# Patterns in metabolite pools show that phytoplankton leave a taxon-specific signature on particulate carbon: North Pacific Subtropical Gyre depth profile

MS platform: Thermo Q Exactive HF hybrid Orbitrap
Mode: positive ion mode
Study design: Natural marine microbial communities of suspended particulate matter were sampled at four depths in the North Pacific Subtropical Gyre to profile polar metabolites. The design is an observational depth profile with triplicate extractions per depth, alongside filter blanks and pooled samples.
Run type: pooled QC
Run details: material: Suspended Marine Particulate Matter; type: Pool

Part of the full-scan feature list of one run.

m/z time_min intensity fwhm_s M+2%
223.006 0.61 6.0e5 3 -
511.859 0.61 6.0e5 2 -
322.934 0.61 6.0e5 2 -
266.486 0.61 5.9e5 3 -
242.977 0.61 5.8e5 3 -
367.400 0.61 5.8e5 2 -
300.441 0.61 5.5e5 2 -
339.928 0.61 5.5e5 2 -
279.960 0.61 5.4e5 2 -
419.411 0.61 5.0e5 2 -
363.437 0.61 4.8e5 3 -
140.534 0.61 4.2e5 2 -
217.520 0.61 4.2e5 3 -
247.956 0.61 4.0e5 3 -
292.461 0.61 6.7e5 3 -
327.977 0.61 6.3e5 2 -
360.410 0.61 6.2e5 3 -
240.042 0.61 6.2e5 3 -
169.564 0.61 6.1e5 3 -
171.508 0.61 6.1e5 2 -
485.373 0.61 5.8e5 2 -
146.975 0.61 5.8e5 2 -
453.382 0.61 5.6e5 1 -
173.497 0.61 5.5e5 2 -
314.946 0.61 5.5e5 2 -
284.004 0.61 5.5e5 3 -
413.899 0.61 5.5e5 3 -
373.916 0.61 5.5e5 2 -
234.464 0.61 5.3e5 1 -
372.900 0.61 5.3e5 2 -
219.468 0.61 5.2e5 2 -
365.927 0.61 5.1e5 2 -
323.964 0.61 5.0e5 2 -
253.979 0.61 4.8e5 2 -
320.920 0.61 4.7e5 2 -
424.897 0.61 4.6e5 3 -
129.981 0.61 3.9e5 2 -
178.996 0.62 6.3e5 2 -
437.904 0.62 6.1e5 2 -
204.001 0.62 4.3e5 4 -
370.937 0.62 6.5e5 1 -
247.969 0.63 3.3e5 1 -
228.924 0.63 3.2e5 1 -
159.017 0.64 3.7e5 1 -
138.907 0.65 5.6e4 2 -
273.856 0.71 6.6e5 1 -
200.962 0.71 6.5e5 1 -
161.014 0.71 6.1e5 2 -
348.747 0.71 5.5e5 1 -
388.712 0.71 5.4e5 1 -
330.753 0.71 5.4e5 1 -
546.615 0.71 5.2e5 1 -
416.734 0.71 5.2e5 1 -
277.850 0.71 5.0e5 1 -
232.829 0.71 4.8e5 1 -
244.958 0.71 4.4e5 1 -
246.955 0.71 4.2e5 1 -
480.684 0.71 4.0e5 1 -
390.709 0.71 3.9e5 1 -
212.839 0.71 3.9e5 1 -
308.763 0.71 3.6e5 1 -
446.671 0.71 3.6e5 1 -
231.875 0.71 3.6e5 1 -
328.756 0.71 3.6e5 1 -
214.836 0.71 3.3e5 1 -
174.871 0.71 3.2e5 1 -
236.824 0.71 3.2e5 1 -
219.892 0.71 3.0e5 1 -
214.943 0.71 2.9e5 1 -
175.949 0.71 2.6e5 1 -
291.831 0.71 2.6e5 1 -
176.868 0.71 2.5e5 1 -
306.766 0.71 2.5e5 1 -
444.720 0.71 6.5e5 1 -
326.824 0.71 6.3e5 2 -
142.901 0.71 6.0e5 2 -
386.761 0.71 6.0e5 1 -
186.897 0.71 5.9e5 1 -
98.919 0.71 5.8e5 2 -
200.877 0.71 5.5e5 2 -
225.926 0.71 5.2e5 1 -
224.865 0.71 5.0e5 2 -
246.852 0.71 4.9e5 1 -
280.827 0.71 4.9e5 2 -
282.824 0.71 4.8e5 2 -
169.965 0.71 4.5e5 2 -
340.782 0.71 4.3e5 1 -
328.803 0.71 4.3e5 1 -
227.923 0.71 4.3e5 1 -
126.896 0.71 4.0e5 2 -
386.780 0.71 3.9e5 1 -
202.874 0.71 3.8e5 2 -
285.882 0.71 3.7e5 1 -
124.898 0.71 3.7e5 1 -
252.046 0.71 3.6e5 2 -
318.792 0.71 3.5e5 1 -
283.885 0.71 3.4e5 1 -
384.782 0.71 3.3e5 2 -
152.033 0.71 3.2e5 10 -
273.916 0.71 3.1e5 1 -
